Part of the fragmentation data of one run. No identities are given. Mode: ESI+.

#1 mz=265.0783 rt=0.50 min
216.9958 (6), 209.0316 (7), 205.0956 (6), 191.0450 (8), 172.9557 (10), 166.0862 (19), 166.0076 (6), 136.9274 (6), 131.0456 (9), 120.1033 (6), 120.0804 (100), 120.0471 (16), 103.0499 (6), 100.0773 (7)

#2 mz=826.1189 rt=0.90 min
623.0302 (14), 622.0287 (100), 249.0578 (2), 205.0955 (8), 189.0753 (4), 188.0698 (35), 146.0617 (3)

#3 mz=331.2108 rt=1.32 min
331.2105 (37), 329.1925 (6), 313.2014 (10), 247.0818 (6), 183.0157 (8), 171.0831 (7), 167.0245 (7), 166.9992 (7), 150.0593 (16), 149.0597 (100), 138.9323 (6), 113.0322 (5), 106.0389 (7), 105.0336 (40)

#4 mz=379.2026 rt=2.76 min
371.2085 (33), 363.2147 (29), 274.1520 (29), 254.1596 (27), 243.0871 (43), 237.1342 (29), 209.1378 (37), 203.1010 (27), 195.1125 (48), 167.1166 (32), 155.0785 (37), 120.0792 (72), 116.0696 (100), 112.0864 (37)

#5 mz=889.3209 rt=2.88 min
875.4289 (43), 874.4269 (100), 850.3433 (23), 849.8438 (60), 849.3407 (65), 824.2572 (19), 695.2143 (15), 580.1865 (18), 561.2979 (18), 552.1919 (17), 417.1250 (42), 302.0973 (15), 246.1552 (40), 187.0705 (16)

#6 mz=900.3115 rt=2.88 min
875.4293 (17), 874.4250 (45), 861.8366 (14), 861.3383 (41), 860.8348 (81), 860.3342 (100), 850.3484 (11), 849.8419 (28), 849.3407 (28), 824.2581 (10), 561.2994 (13), 417.1233 (18), 246.1550 (60), 175.1200 (9)

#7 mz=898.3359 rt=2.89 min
875.4318 (23), 874.4250 (42), 861.3354 (24), 860.8369 (74), 860.3343 (100), 850.3416 (17), 849.8430 (35), 849.3412 (35), 824.2585 (12), 561.3005 (12), 552.1949 (12), 417.1269 (25), 246.1552 (52), 187.0685 (13)

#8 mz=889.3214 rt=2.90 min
875.4312 (38), 874.4253 (100), 850.3411 (26), 849.8428 (49), 849.3427 (61), 824.2571 (25), 580.1885 (22), 561.3000 (25), 552.1959 (21), 417.1254 (38), 302.0964 (24), 246.1553 (41), 187.0710 (23), 136.0742 (21)

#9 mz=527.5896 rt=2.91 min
513.2231 (20), 445.2522 (100), 388.2378 (28), 314.1821 (25), 243.1476 (26), 231.0969 (20), 203.1011 (59), 189.0877 (22), 186.1254 (22), 175.1161 (50), 158.0913 (23), 129.1016 (63), 120.0799 (57), 115.0490 (17)

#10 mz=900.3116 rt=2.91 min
860.3317 (41), 791.3867 (43), 790.8817 (42), 774.4133 (50), 661.3259 (77), 618.3251 (40), 562.2010 (39), 445.2529 (63), 346.1254 (45), 318.1293 (60), 300.1193 (37), 244.1287 (38), 217.0815 (100), 129.1010 (43)

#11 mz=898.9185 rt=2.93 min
898.9178 (100), 791.3774 (5), 790.8811 (6), 774.4096 (6), 661.3261 (10), 618.3239 (5), 562.1990 (6), 445.2531 (8), 346.1251 (5), 318.1282 (5), 300.1172 (5), 244.1292 (5), 217.0811 (13), 129.1022 (7)

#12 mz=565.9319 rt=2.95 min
446.2515 (32), 445.2480 (100), 328.1127 (23), 244.1289 (21), 243.1450 (25), 226.1190 (23), 217.0815 (37), 199.0707 (26), 189.0868 (81), 175.1195 (32), 158.0928 (23), 144.0641 (44), 129.1017 (47), 120.0813 (80)

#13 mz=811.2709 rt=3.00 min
719.3286 (35), 718.3253 (100), 695.2151 (32), 629.2772 (58), 580.1895 (24), 552.1931 (20), 417.1246 (43), 401.1659 (38), 383.1552 (24), 346.0861 (20), 314.1331 (34), 302.0974 (21), 205.0810 (87), 187.0705 (49)

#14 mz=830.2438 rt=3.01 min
793.7751 (18), 793.2742 (33), 791.7719 (12), 791.2677 (31), 790.7647 (77), 790.2650 (100), 782.2798 (16), 745.7405 (14), 718.3230 (17), 417.1253 (18), 302.0981 (12), 205.0806 (19), 187.0710 (26), 159.0758 (11)

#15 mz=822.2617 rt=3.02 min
782.7850 (61), 782.2812 (44), 740.3033 (37), 719.3362 (29), 718.3240 (94), 695.2109 (32), 629.2772 (42), 580.1910 (33), 417.1237 (49), 401.1700 (29), 302.0959 (32), 205.0815 (100), 187.0706 (77), 159.0766 (46)

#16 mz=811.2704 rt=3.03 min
719.3297 (30), 718.3255 (100), 695.2175 (25), 629.2747 (52), 552.1926 (21), 417.1237 (36), 401.1646 (25), 383.1548 (25), 346.0863 (20), 314.1338 (21), 302.0987 (20), 205.0800 (88), 187.0704 (34), 136.0764 (16)

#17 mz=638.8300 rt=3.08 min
638.8291 (71), 504.3120 (31), 426.1612 (29), 403.2671 (25), 355.1233 (100), 338.0958 (31), 332.2290 (24), 327.1266 (35), 284.1592 (19), 226.0828 (30), 204.1319 (28), 129.1024 (44), 120.0786 (40), 102.0551 (16)

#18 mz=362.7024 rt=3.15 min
352.1584 (12), 254.0935 (9), 253.0919 (100), 236.0647 (29), 235.0821 (11), 226.1024 (9), 225.0994 (65), 219.1210 (5), 209.1360 (6), 190.0602 (5), 166.0572 (6), 165.0799 (5), 136.0857 (12), 110.0706 (37)

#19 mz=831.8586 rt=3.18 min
831.8583 (100), 823.8593 (11), 823.3392 (9), 822.8561 (11), 781.8313 (12), 781.3390 (10), 724.3273 (13), 527.2022 (10), 440.1748 (14), 311.1275 (10), 300.1095 (8), 231.0955 (11), 217.0802 (18), 129.1021 (9)

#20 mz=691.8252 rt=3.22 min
474.2060 (20), 448.1741 (17), 447.1719 (19), 315.1255 (16), 235.1053 (25), 230.1472 (25), 219.1327 (96), 217.0797 (83), 207.1118 (19), 201.1242 (17), 189.0844 (54), 173.1284 (42), 132.0996 (19), 120.0804 (100)

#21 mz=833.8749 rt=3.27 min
505.2255 (62), 418.1937 (33), 354.1736 (31), 344.1442 (35), 289.1491 (60), 271.1380 (37), 244.1238 (29), 243.1427 (32), 243.0951 (61), 232.1303 (32), 217.0786 (48), 215.1022 (39), 175.1057 (100), 172.0723 (35)

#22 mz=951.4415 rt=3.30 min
951.4484 (100), 777.3385 (30), 618.3192 (16), 534.2481 (16), 532.2029 (15), 506.2334 (14), 505.2273 (45), 448.2179 (15), 447.2237 (14), 418.1891 (14), 334.1403 (68), 289.1511 (15), 187.0702 (17), 175.1058 (17)

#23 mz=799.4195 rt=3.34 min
799.4242 (8), 553.2960 (9), 488.2609 (9), 487.2517 (26), 486.2555 (100), 454.2295 (10), 355.1584 (42), 314.1720 (9), 268.1715 (9), 247.1328 (7), 240.1324 (32), 215.1005 (22), 169.0975 (47), 141.1017 (9)

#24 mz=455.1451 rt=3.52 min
455.1464 (100), 422.2543 (6), 421.1666 (8), 419.1775 (8), 317.1592 (8), 297.6779 (6), 278.0391 (6), 256.9578 (6), 204.1105 (6), 185.9816 (7), 137.0613 (7), 129.1020 (10), 110.0738 (7), 105.0324 (7)

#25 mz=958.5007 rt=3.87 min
958.5023 (100), 941.4850 (18), 827.4017 (45), 810.3873 (23), 715.3145 (17), 714.3071 (23), 698.2907 (19), 669.3010 (25), 659.3410 (22), 652.2669 (23), 399.1982 (21), 352.1605 (20), 300.1653 (30), 159.0883 (22)

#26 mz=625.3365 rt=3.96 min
625.3356 (17), 623.0328 (31), 622.0289 (100), 616.8237 (2), 568.7963 (3), 558.0125 (4), 541.0086 (4), 540.0042 (12), 477.9876 (5), 475.9925 (3), 455.9860 (2), 415.9707 (3), 393.9713 (3), 225.1699 (3)

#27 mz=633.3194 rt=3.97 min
633.3198 (100), 624.8116 (23), 624.3115 (22), 576.7802 (12), 568.2592 (15), 551.2095 (21), 511.2284 (14), 463.2198 (11), 462.7206 (14), 398.1586 (14), 377.6875 (15), 377.1877 (37), 368.6808 (25), 130.0638 (15)

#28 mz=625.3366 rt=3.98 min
625.3362 (3), 623.0325 (32), 622.0288 (100), 558.0188 (3), 541.0118 (3), 540.0081 (13), 477.9876 (5), 475.9940 (4), 455.9853 (3), 413.9748 (3), 393.9710 (4)

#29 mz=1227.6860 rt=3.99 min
1227.6774 (100), 1111.3757 (5), 967.9833 (5), 947.7266 (6), 875.0934 (7), 797.7009 (5), 644.3032 (7), 644.0323 (6), 451.0727 (6), 415.1892 (7), 272.0750 (6), 229.0816 (7), 205.1619 (7), 157.1073 (6)

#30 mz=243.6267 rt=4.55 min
200.1054 (5), 198.1220 (19), 197.1169 (100), 196.1086 (13), 184.1052 (11), 183.1017 (82), 182.0925 (12), 181.0851 (9), 172.0392 (23), 168.0775 (5), 144.0436 (15), 116.0484 (6), 99.0640 (16), 91.0481 (5)

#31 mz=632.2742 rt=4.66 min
574.2338 (5), 540.2558 (5), 440.5332 (5), 354.9145 (5), 260.9167 (5), 207.1032 (12), 184.1088 (11), 183.1020 (100), 182.0950 (6), 171.1185 (6), 162.0494 (5), 136.9947 (6), 129.1203 (4), 109.1003 (5)

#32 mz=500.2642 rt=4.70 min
500.2643 (20), 212.1362 (17), 211.1330 (100), 210.1264 (6), 198.1208 (5), 197.1173 (37), 196.1095 (2)

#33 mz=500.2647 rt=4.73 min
500.2638 (16), 212.1362 (15), 211.1326 (100), 211.0968 (4), 210.1268 (7), 198.1204 (7), 197.1175 (38), 196.1113 (4)

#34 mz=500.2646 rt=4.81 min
500.2640 (6), 212.1366 (15), 211.1330 (100), 210.1268 (6), 198.1201 (2), 197.1173 (19), 196.1107 (4)

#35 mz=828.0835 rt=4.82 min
812.4209 (18), 554.3332 (13), 499.2500 (25), 426.2319 (40), 359.1793 (12), 357.1764 (11), 259.1477 (17), 258.1438 (100), 240.1318 (13), 234.1223 (13), 169.0973 (27), 131.0811 (18), 129.1007 (14), 120.0816 (13)

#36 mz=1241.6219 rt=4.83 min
1241.6302 (100), 812.3959 (20), 683.3702 (16), 616.3349 (16), 598.3167 (31), 554.3267 (23), 517.2616 (25), 499.2475 (35), 481.2388 (25), 426.2328 (42), 404.1757 (17), 386.1648 (19), 258.1451 (40), 138.0531 (18)

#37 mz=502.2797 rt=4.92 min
502.2794 (44), 487.2571 (3), 212.1373 (8), 212.0969 (3), 211.1332 (71), 210.1270 (6), 198.1200 (7), 197.1174 (100), 196.1122 (9)

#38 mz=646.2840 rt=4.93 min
644.0109 (22), 629.2984 (3), 628.2667 (3), 606.6255 (4), 512.3027 (3), 497.2754 (3), 303.1432 (3), 239.1177 (4), 199.1215 (4), 198.1198 (9), 197.1169 (100), 196.1085 (10), 182.0975 (5), 97.0294 (4)

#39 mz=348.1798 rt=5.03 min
348.1818 (6), 211.1334 (3), 198.1208 (12), 197.1170 (100), 196.1108 (11)

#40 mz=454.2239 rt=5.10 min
354.2063 (5), 353.1977 (9), 336.1928 (4), 335.1901 (8), 317.1811 (2), 184.1049 (12), 183.1571 (4), 183.1014 (100), 182.0965 (10), 176.0253 (2), 140.0154 (2), 123.1182 (2)

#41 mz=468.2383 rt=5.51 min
438.9070 (4), 396.9896 (4), 366.9406 (5), 353.0292 (5), 304.9044 (4), 276.9427 (5), 198.1204 (27), 197.1167 (100), 196.1082 (4), 184.0747 (5), 183.1006 (12), 159.0819 (5), 149.1302 (4), 145.1032 (4)

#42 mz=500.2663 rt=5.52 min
500.2666 (17), 387.1762 (3), 374.1993 (7), 359.0169 (2), 263.0718 (3), 244.1286 (4), 221.1525 (2), 212.1386 (8), 211.1313 (29), 198.1210 (14), 197.1169 (100), 196.1127 (6), 184.0878 (2), 177.0753 (3)

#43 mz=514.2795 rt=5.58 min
511.2995 (8), 353.8959 (7), 342.8848 (8), 332.9817 (8), 275.1103 (8), 269.0535 (6), 226.9349 (8), 212.1848 (6), 212.1374 (27), 211.1317 (100), 210.1218 (9), 207.0127 (8), 184.0718 (12), 149.0785 (6)

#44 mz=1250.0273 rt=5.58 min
1171.5933 (21), 812.4044 (21), 568.2086 (34), 567.2033 (93), 554.3323 (27), 549.1995 (26), 426.2319 (29), 385.1357 (20), 355.1235 (29), 276.1328 (23), 270.1065 (42), 258.1443 (100), 240.1341 (28), 120.0815 (59)

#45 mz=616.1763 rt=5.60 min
616.1750 (100), 614.1802 (6), 559.1660 (3), 558.1651 (12), 557.1622 (44), 556.1709 (1), 555.1658 (4), 543.1531 (1), 498.1513 (2)

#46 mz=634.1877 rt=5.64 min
634.1965 (4), 632.1779 (3), 618.1848 (8), 617.3328 (2), 617.1822 (35), 616.1743 (100), 614.1719 (8), 559.1701 (3), 558.1677 (11), 557.1642 (23), 389.0138 (2), 352.1035 (2), 352.0090 (3), 135.0025 (3)

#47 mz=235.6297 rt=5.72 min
198.1222 (7), 197.1162 (31), 196.1078 (2), 184.1075 (14), 183.1022 (100), 182.0933 (16), 180.0826 (3), 170.0920 (3), 169.0890 (3), 166.0746 (4), 155.0815 (3), 154.0799 (3), 152.0544 (3), 140.0672 (2)

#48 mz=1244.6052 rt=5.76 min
1039.5433 (20), 812.4134 (27), 698.2422 (16), 568.2075 (28), 567.2029 (100), 549.1917 (27), 426.2335 (29), 385.1355 (23), 355.1236 (27), 270.1085 (23), 258.1444 (59), 213.0862 (19), 129.1026 (17), 120.0791 (33)

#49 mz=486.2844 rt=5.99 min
486.2839 (21), 471.2648 (5), 448.2164 (2), 361.1824 (3), 212.1382 (8), 211.1333 (41), 210.1254 (3), 198.1196 (14), 197.1173 (100), 196.1116 (12)

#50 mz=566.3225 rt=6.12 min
566.3216 (13), 548.3164 (6), 258.1108 (2), 185.0761 (7), 184.0719 (100), 104.1067 (18)

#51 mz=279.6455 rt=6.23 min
240.1006 (31), 216.9774 (45), 198.9699 (11), 190.9615 (61), 184.0720 (100), 181.0253 (28), 180.9555 (10), 172.9536 (12), 165.0055 (11), 162.9466 (10), 149.0109 (11), 136.9297 (16), 124.9993 (55), 104.1062 (16)

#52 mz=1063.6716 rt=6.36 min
1063.6649 (17), 1061.6490 (10), 546.3484 (6), 545.3409 (28), 544.3401 (91), 543.3218 (22), 542.3214 (65), 526.3330 (4), 521.3422 (29), 520.3384 (100), 484.2483 (12), 483.2469 (37), 184.0727 (51), 104.1070 (33)

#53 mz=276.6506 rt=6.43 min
240.0963 (26), 228.9771 (13), 216.9763 (46), 192.9594 (10), 190.9594 (52), 184.0734 (100), 181.0219 (15), 172.9495 (16), 166.0636 (11), 162.9470 (12), 154.9425 (23), 125.0012 (27), 118.9220 (17), 104.1074 (21)

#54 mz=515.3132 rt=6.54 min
515.3114 (3), 485.7793 (2), 479.3333 (2), 478.3287 (10), 460.2507 (7), 459.2469 (100), 415.2221 (3), 314.2781 (2), 313.2722 (26), 216.9761 (5), 184.0724 (5), 146.9806 (14), 104.1072 (28), 86.0975 (3)

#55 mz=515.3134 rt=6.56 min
515.3132 (3), 479.3285 (3), 478.3278 (9), 467.2090 (2), 460.2510 (6), 459.2470 (100), 415.2241 (2), 334.9584 (2), 314.2752 (2), 313.2727 (27), 216.9772 (4), 184.0718 (5), 146.9804 (13), 104.1074 (28)

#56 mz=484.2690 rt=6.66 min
414.0555 (3), 355.1213 (4), 337.1048 (3), 273.0436 (3), 251.1788 (3), 244.0423 (3), 198.1218 (13), 197.1172 (100), 184.0742 (9), 183.1015 (3), 155.0872 (3), 140.0670 (21), 134.1048 (2), 104.1056 (2)

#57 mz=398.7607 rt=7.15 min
357.2299 (27), 355.2147 (24), 340.2181 (17), 339.2172 (56), 338.2040 (13), 337.2059 (100), 331.2136 (40), 329.2098 (12), 319.1919 (31), 313.2048 (18), 296.2914 (23), 216.9791 (24), 163.0160 (32), 125.0008 (20)

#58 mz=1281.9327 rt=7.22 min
1281.9304 (15), 761.5874 (4), 760.5811 (13), 759.5707 (16), 758.5700 (33), 546.3495 (2), 525.3737 (14), 524.3702 (50), 506.3590 (2), 185.0752 (7), 184.0722 (100), 104.1077 (4)

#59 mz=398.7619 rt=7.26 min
357.2283 (7), 356.2241 (9), 355.2188 (22), 339.2183 (15), 338.2058 (11), 337.2048 (100), 331.2169 (22), 320.1900 (10), 319.1924 (29), 296.2962 (10), 184.0731 (8), 163.0163 (10), 124.9986 (10), 86.0976 (8)

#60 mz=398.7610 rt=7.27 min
357.2311 (8), 355.2160 (17), 339.2166 (9), 338.2063 (16), 337.2041 (100), 331.2098 (16), 319.1927 (29), 313.2012 (9), 296.2906 (8), 216.9752 (8), 184.0715 (17), 181.0255 (8), 163.0142 (17), 124.9992 (14)

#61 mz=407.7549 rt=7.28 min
353.1768 (33), 351.1594 (23), 339.2135 (27), 337.2039 (100), 335.1635 (64), 334.1648 (51), 333.1492 (33), 190.9978 (23), 189.0029 (53), 185.0102 (34), 184.0726 (84), 181.0246 (50), 163.0141 (78), 124.9988 (40)

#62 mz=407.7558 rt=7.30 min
353.1773 (31), 351.1656 (24), 339.2153 (36), 337.2047 (71), 335.1648 (91), 333.1500 (30), 319.1912 (27), 189.0033 (45), 184.0729 (63), 181.0307 (26), 174.9901 (24), 170.9943 (25), 163.0155 (100), 125.0005 (30)

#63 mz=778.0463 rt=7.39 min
778.0467 (6), 722.4780 (24), 721.4771 (76), 598.4892 (25), 597.4837 (100), 576.5052 (11), 575.5038 (44), 503.3329 (6), 502.3297 (19), 478.3273 (15), 465.2374 (8), 184.0730 (30), 164.9922 (7), 146.9810 (75)

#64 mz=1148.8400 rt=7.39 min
782.5601 (9), 781.5518 (23), 780.5493 (52), 760.5804 (6), 759.5746 (20), 758.5699 (29), 722.4838 (6), 721.4803 (18), 598.4929 (4), 597.4859 (11), 575.5054 (3), 185.0755 (10), 184.0720 (100), 146.9812 (9)

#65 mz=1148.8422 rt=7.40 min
782.5560 (9), 781.5545 (18), 780.5494 (36), 760.5776 (6), 759.5718 (11), 758.5699 (26), 722.4851 (5), 721.4721 (13), 598.4830 (5), 597.4854 (10), 575.5012 (5), 185.0775 (5), 184.0724 (100), 146.9801 (7)

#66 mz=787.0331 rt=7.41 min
784.5831 (3), 575.5009 (4), 504.3413 (3), 503.3346 (6), 502.3282 (20), 479.3355 (3), 478.3276 (11), 185.0754 (6), 184.0724 (100), 163.0159 (2), 146.9808 (2)

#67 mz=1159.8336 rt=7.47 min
1157.8275 (12), 1157.3284 (10), 1156.8278 (10), 783.5729 (7), 782.5633 (17), 781.5542 (48), 780.5526 (100), 722.4801 (21), 721.4838 (31), 597.4861 (24), 502.3256 (17), 478.3300 (9), 184.0728 (19), 146.9808 (14)

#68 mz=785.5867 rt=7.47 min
783.5618 (3), 782.5602 (8), 723.4850 (6), 599.4960 (6), 577.5131 (4), 576.5043 (3), 575.5015 (3), 503.3302 (5), 502.3294 (18), 479.3326 (4), 478.3282 (12), 185.0746 (6), 184.0726 (100), 146.9809 (8)

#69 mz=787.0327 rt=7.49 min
784.5818 (3), 576.5038 (2), 575.5052 (4), 504.3362 (2), 503.3314 (7), 502.3290 (27), 496.2344 (3), 479.3337 (3), 478.3280 (16), 185.0756 (8), 184.0723 (100)

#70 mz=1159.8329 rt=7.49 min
1157.8344 (11), 1157.3250 (15), 1156.8197 (13), 782.5606 (21), 781.5545 (56), 780.5511 (100), 722.4846 (16), 721.4754 (35), 597.4859 (22), 575.5117 (13), 502.3294 (15), 478.3270 (13), 184.0718 (17), 146.9837 (11)

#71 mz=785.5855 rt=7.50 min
783.5671 (4), 782.5583 (9), 723.4892 (5), 599.4940 (8), 598.4862 (4), 577.5085 (4), 575.5002 (4), 503.3346 (5), 502.3284 (14), 478.3274 (8), 185.0746 (6), 184.0723 (100), 146.9816 (11), 124.9994 (3)

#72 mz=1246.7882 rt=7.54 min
760.5792 (4), 759.5742 (14), 758.5687 (34), 185.0745 (5), 184.0721 (100)

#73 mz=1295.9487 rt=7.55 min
1295.9467 (15), 780.5497 (5), 760.5804 (6), 759.5752 (14), 758.5677 (40), 575.4990 (2), 539.3897 (15), 538.3866 (36), 520.3852 (2), 185.0771 (3), 184.0724 (100), 104.1066 (4)

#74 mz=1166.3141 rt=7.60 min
1166.3116 (38), 1164.8125 (35), 1164.3156 (17), 780.5544 (42), 758.5682 (21), 721.4770 (19), 576.5071 (27), 575.5037 (32), 503.3387 (30), 502.3292 (100), 478.3300 (52), 363.9818 (17), 184.0737 (81), 104.1066 (17)

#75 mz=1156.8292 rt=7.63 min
1156.8224 (25), 782.5645 (13), 781.5547 (40), 780.5526 (100), 777.5422 (10), 722.4826 (12), 721.4798 (39), 598.4833 (10), 597.4894 (25), 575.5016 (10), 502.3269 (13), 478.3316 (11), 184.0730 (23), 146.9820 (15)

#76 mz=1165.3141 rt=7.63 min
1165.3137 (43), 781.5598 (18), 780.5526 (36), 758.5763 (19), 598.4941 (12), 576.5115 (15), 575.4991 (35), 504.3434 (11), 503.3291 (15), 502.3277 (47), 478.3311 (41), 198.0888 (19), 184.0726 (100), 146.9821 (11)

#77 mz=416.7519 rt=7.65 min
258.0032 (33), 251.0584 (19), 225.0394 (31), 189.0006 (22), 184.0723 (100), 181.0255 (39), 175.1483 (20), 174.9883 (22), 164.0191 (28), 163.0160 (99), 157.0194 (38), 153.0178 (27), 124.9984 (57), 95.0886 (22)

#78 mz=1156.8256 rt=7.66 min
1156.8210 (24), 782.5668 (12), 781.5524 (35), 780.5509 (100), 778.0497 (10), 777.5485 (11), 722.4824 (17), 721.4794 (41), 597.4822 (17), 575.5010 (18), 502.3265 (15), 478.3325 (12), 184.0727 (24), 146.9810 (28)

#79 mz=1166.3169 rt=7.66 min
1166.3164 (32), 1164.8024 (14), 1164.2971 (12), 781.5571 (20), 780.5538 (17), 758.5756 (29), 576.5069 (19), 575.5060 (22), 503.3308 (30), 502.3286 (65), 479.3272 (13), 478.3278 (42), 198.0881 (15), 184.0717 (100)

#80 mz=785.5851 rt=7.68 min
783.5685 (3), 782.5585 (6), 723.4891 (5), 599.4919 (6), 598.4849 (4), 577.5128 (3), 575.5009 (4), 503.3296 (6), 502.3266 (19), 479.3311 (3), 478.3269 (11), 185.0751 (6), 184.0722 (100), 146.9808 (7)

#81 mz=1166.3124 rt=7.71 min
1166.3241 (26), 1164.3164 (14), 781.5534 (13), 780.5526 (31), 759.5661 (11), 758.5630 (30), 597.4806 (14), 576.5076 (24), 575.5007 (28), 504.3417 (9), 503.3344 (25), 502.3272 (100), 478.3260 (58), 184.0717 (77)

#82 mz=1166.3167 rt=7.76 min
1166.3179 (44), 1164.8024 (22), 1164.3311 (25), 781.5547 (21), 780.5494 (20), 758.5616 (34), 576.5054 (21), 575.5068 (40), 503.3315 (37), 502.3297 (99), 479.3319 (16), 478.3260 (43), 363.9857 (18), 184.0734 (100)

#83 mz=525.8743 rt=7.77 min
502.3316 (7), 479.3340 (27), 478.3275 (71), 419.2586 (7), 356.2173 (7), 355.2141 (38), 339.2149 (6), 338.2040 (24), 337.2039 (100), 319.1918 (43), 185.0762 (8), 184.0714 (78), 163.0147 (13), 104.1072 (12)

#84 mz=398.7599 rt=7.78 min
357.2362 (8), 356.2143 (8), 355.2134 (20), 339.2318 (6), 339.2017 (14), 338.2078 (21), 337.2047 (100), 331.2162 (24), 319.1953 (26), 299.1460 (7), 296.2881 (17), 184.0689 (6), 163.0134 (10), 109.1071 (6)

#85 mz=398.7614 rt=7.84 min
355.2143 (19), 339.2107 (7), 338.2068 (24), 337.2043 (100), 331.2129 (10), 320.1965 (4), 319.1946 (38), 313.2052 (5), 296.2927 (9), 295.1888 (6), 184.0727 (14), 181.0256 (6), 163.0156 (10), 124.9986 (8)

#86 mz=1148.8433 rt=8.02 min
782.5569 (6), 781.5527 (23), 780.5495 (53), 760.5799 (5), 759.5746 (19), 758.5667 (28), 722.4855 (7), 721.4791 (15), 598.4889 (5), 597.4841 (9), 575.5001 (3), 185.0759 (4), 184.0719 (100), 146.9805 (6)

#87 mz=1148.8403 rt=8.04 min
782.5626 (8), 781.5571 (19), 780.5547 (50), 760.5781 (4), 759.5731 (13), 758.5692 (28), 722.4800 (4), 721.4796 (15), 598.4885 (4), 597.4875 (13), 575.5062 (3), 185.0764 (5), 184.0724 (100), 146.9813 (7)

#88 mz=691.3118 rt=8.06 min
691.3171 (100), 575.4882 (3), 546.4451 (3), 365.1644 (2), 338.2256 (3), 311.2903 (3), 301.0508 (3), 215.0483 (2), 209.1107 (3), 185.0737 (4), 184.0723 (25), 105.1103 (3), 98.9841 (3)

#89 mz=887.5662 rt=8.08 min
629.5427 (9), 628.5329 (40), 627.5305 (100), 625.5111 (7), 575.4995 (11), 502.3338 (8), 342.3122 (6), 341.3045 (62), 339.2860 (10), 283.0157 (15), 203.1782 (11), 184.0734 (39), 161.1282 (8), 133.1084 (6)

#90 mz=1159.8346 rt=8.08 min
1157.3286 (14), 782.5660 (18), 781.5516 (42), 780.5502 (100), 758.5749 (15), 722.4812 (11), 721.4734 (43), 598.4924 (10), 597.4830 (21), 575.5034 (10), 502.3277 (16), 478.3279 (9), 184.0726 (65), 146.9814 (18)

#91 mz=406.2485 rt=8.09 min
337.2053 (28), 335.1658 (55), 334.1656 (29), 333.1526 (35), 225.0412 (23), 203.0203 (31), 189.0046 (79), 185.0091 (32), 184.0716 (60), 181.0232 (33), 174.9877 (36), 170.9963 (26), 163.0146 (100), 125.0000 (78)

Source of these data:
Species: Mus musculus
Instrument: impact
Health: colorectal cancer
Material: caecum tissue
Extract: methanol-water (1:1)
Method: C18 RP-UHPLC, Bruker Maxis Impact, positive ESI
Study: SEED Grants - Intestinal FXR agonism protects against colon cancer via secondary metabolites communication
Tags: SEED Grants, Mouse, GNPS, Metabolomics
Accession: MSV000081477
